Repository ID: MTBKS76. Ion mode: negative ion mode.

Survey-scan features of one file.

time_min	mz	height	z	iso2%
7.80	616.983	1.1e3	-	-
7.80	491.926	1.1e3	-	-
7.80	633.979	1.0e3	-	-
7.85	747.413	1.5e4	1	-
7.85	963.346	1.3e4	1	16
7.85	601.026	4.6e3	1	-
7.85	638.982	2.0e3	-	-
7.85	482.125	1.7e3	-	-
7.85	1233.711	1.1e3	-	-
7.85	634.972	9.9e2	-	-
7.89	304.983	5.2e3	1	-
7.89	311.000	4.2e3	-	-
7.89	467.004	2.1e3	-	-
7.89	445.001	1.6e3	-	-
7.89	498.950	1.3e3	-	-
7.89	475.951	1.0e3	-	-
7.93	520.081	1.9e3	-	-
7.93	440.008	1.5e3	-	-
7.93	623.008	1.2e3	-	-
7.93	530.970	1.2e3	-	-
7.93	244.962	1.0e3	-	-
7.98	504.107	3.7e3	-	-
7.98	475.011	1.9e3	-	-
7.98	453.021	1.7e3	-	-
7.98	459.037	1.6e3	-	-
7.98	496.140	1.0e3	-	-
8.02	303.034	4.2e3	-	-
8.02	374.966	3.3e3	-	-
8.02	319.008	2.6e3	-	-
8.02	230.991	1.4e3	-	-
8.02	977.362	1.2e3	-	-
8.02	761.428	1.2e3	-	-
8.02	147.030	1.1e3	-	-
8.06	683.002	1.9e3	-	-
8.06	215.017	1.0e3	-	-
8.06	704.999	1.0e3	-	-
8.10	533.017	1.1e4	1	-
8.10	651.066	4.2e3	-	-
8.10	667.042	3.7e3	-	-
8.10	689.023	3.3e3	-	-
8.10	629.185	2.6e3	1	-
8.10	673.047	2.5e3	-	-
8.10	548.992	2.2e3	-	-
8.10	667.026	2.0e3	-	-
8.10	367.000	1.3e3	-	-
8.10	222.765	1.2e3	-	-
8.10	547.033	1.2e3	-	-
8.10	755.032	1.2e3	-	-
8.10	525.042	1.1e3	-	-
8.14	517.043	1.0e4	1	-
8.14	511.026	6.5e3	1	-
8.14	339.057	4.5e3	-	-
8.14	739.061	3.4e3	1	-
8.14	375.055	2.8e3	-	-
8.14	723.087	2.7e3	-	-
8.14	377.005	2.2e3	-	-
8.14	761.044	2.0e3	-	-
8.14	745.070	1.8e3	-	-
8.14	459.016	1.3e3	-	-
8.14	583.062	1.3e3	-	-
8.14	329.013	1.3e3	-	-
8.14	555.000	1.2e3	-	-
8.14	531.059	1.1e3	-	-
8.14	539.025	1.1e3	-	-
8.14	464.099	1.1e3	-	-
8.14	526.999	1.0e3	-	-
8.14	777.015	1.0e3	-	-
8.19	589.065	7.5e3	1	-
8.19	605.040	7.1e3	1	-
8.19	583.046	4.2e3	-	-
8.19	383.021	4.2e3	-	-
8.19	423.010	1.9e3	-	-
8.19	391.969	1.9e3	-	-
8.19	811.083	1.7e3	-	-
8.19	180.520	1.6e3	-	-
8.19	391.029	1.5e3	-	-
8.19	398.987	1.3e3	-	-
8.19	739.217	1.3e3	-	-
8.19	655.083	1.1e3	-	-
8.19	420.977	1.0e3	-	-
8.19	833.064	1.0e3	-	-
8.23	1035.368	4.4e3	1	-
8.23	398.995	3.0e3	-	-
8.23	173.009	2.6e3	-	-
8.23	575.049	1.7e3	1	-
8.23	639.104	1.3e3	-	-
8.23	591.025	1.3e3	-	-
8.23	621.016	1.3e3	-	-
8.23	463.990	1.0e3	-	-
8.28	605.195	7.3e3	1	-
8.28	411.079	6.0e3	1	-
8.28	661.086	2.3e3	-	-
8.28	677.061	2.2e3	-	-
8.28	547.153	1.2e3	-	-
8.28	602.991	1.1e3	-	-
8.28	303.013	9.9e2	-	-
8.32	449.034	1.0e4	1	-
8.32	819.434	5.2e3	1	14
8.32	554.146	5.2e3	1	-
8.32	455.043	3.0e3	-	-
8.32	471.016	2.4e3	-	-
8.32	425.005	1.7e3	-	-
8.32	655.066	1.2e3	-	-
8.32	427.003	1.0e3	-	-
8.37	273.023	7.5e3	1	-
8.37	576.128	3.8e3	-	-
8.37	334.994	2.3e3	-	-
8.37	592.102	1.8e3	-	-
8.37	647.071	1.4e3	-	-
8.42	419.045	6.9e3	1	-
8.42	446.987	4.8e3	1	62
8.42	288.997	4.4e3	-	-
8.42	435.019	3.0e3	-	-
8.42	310.979	2.1e3	-	-
8.42	441.027	1.8e3	-	-
8.42	1099.687	1.5e3	1	-
8.42	457.001	1.5e3	-	-
8.42	464.959	1.2e3	-	-
8.42	663.046	1.2e3	-	-
8.42	405.029	1.2e3	-	-
8.42	562.112	1.1e3	-	-
8.42	805.419	1.1e3	1	-
8.42	356.985	1.0e3	-	-
8.46	462.962	2.1e3	-	-
8.46	173.009	1.6e3	-	-
8.46	356.976	1.4e3	-	-
8.46	432.972	1.2e3	-	-
8.51	1146.696	1.4e4	-	-
8.51	1049.295	1.0e3	-	-
8.55	295.005	1.9e3	-	-
8.66	1147.699	5.2e3	1	-
8.66	207.060	2.4e3	-	-
8.66	619.174	2.1e3	1	-
8.66	438.932	1.4e3	-	-
8.66	219.966	1.2e3	-	-
8.66	678.097	1.0e3	-	-
8.66	728.275	9.9e2	-	-
8.70	346.056	2.5e3	-	-
8.70	432.064	2.3e3	-	-
8.70	697.214	2.1e3	1	-
8.70	370.912	1.1e3	-	-
8.70	444.091	1.1e3	-	-
8.70	350.099	1.0e3	-	-
8.76	266.965	2.1e3	-	-
8.76	380.129	2.0e3	1	-
8.76	649.368	1.2e3	-	-
8.76	478.061	1.2e3	-	-
8.76	179.056	1.1e3	-	-
8.81	394.108	6.6e3	1	-
8.81	264.968	3.2e3	-	-
8.81	943.318	2.7e3	1	-
8.81	568.073	2.6e3	1	-
8.81	865.301	1.6e3	-	-
8.81	462.911	1.4e3	-	-
8.81	484.078	1.1e3	-	-
8.86	218.962	1.4e4	-	-
8.86	220.959	9.4e3	1	-
8.86	286.950	5.1e3	1	-
8.86	349.106	3.3e3	-	-
8.86	348.920	1.9e3	-	-
8.86	162.954	1.8e3	-	-
8.86	304.921	1.6e3	-	-
8.86	1213.681	1.2e3	1	-
8.86	743.358	1.0e3	-	-
8.86	460.915	1.0e3	-	-
8.91	876.333	7.3e3	1	-
8.91	662.104	6.6e3	1	-
8.91	302.924	2.4e3	-	-
8.91	337.078	1.9e3	-	-
8.91	440.930	1.8e3	-	-
8.91	590.055	1.4e3	-	-
8.91	354.938	1.4e3	-	-
8.91	304.113	1.3e3	-	-
8.91	833.361	1.2e3	1	68
8.91	417.094	1.2e3	-	-
9.01	875.191	5.0e3	-	-
9.07	223.454	3.1e3	-	-
9.10	865.071	1.0e4	-	-
9.10	997.080	9.1e3	-	-
9.10	821.020	8.4e3	-	-
9.10	1026.170	7.9e3	-	-
9.10	306.515	6.4e3	-	-
9.12	1019.064	1.5e4	-	-
9.12	298.528	1.3e4	-	-
9.12	202.515	1.2e4	-	-
9.12	435.958	1.2e4	1	-
9.12	843.003	1.0e4	-	-
9.12	1003.094	9.4e3	-	-
9.12	849.022	8.6e3	-	-
9.12	997.445	7.6e3	-	-
9.12	841.995	6.7e3	-	-
9.12	649.968	4.7e3	-	-
9.12	636.989	3.5e3	-	-
9.12	443.960	2.1e3	-	-
9.15	805.417	1.0e4	-	-
9.15	833.048	8.4e3	-	-
9.15	650.991	4.8e3	-	-
9.15	656.996	3.4e3	-	-
9.19	442.985	1.2e4	-	-
9.19	611.073	1.1e4	1	-
